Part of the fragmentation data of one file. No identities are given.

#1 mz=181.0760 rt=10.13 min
       m/z  intensité
=====================
   181.076        999
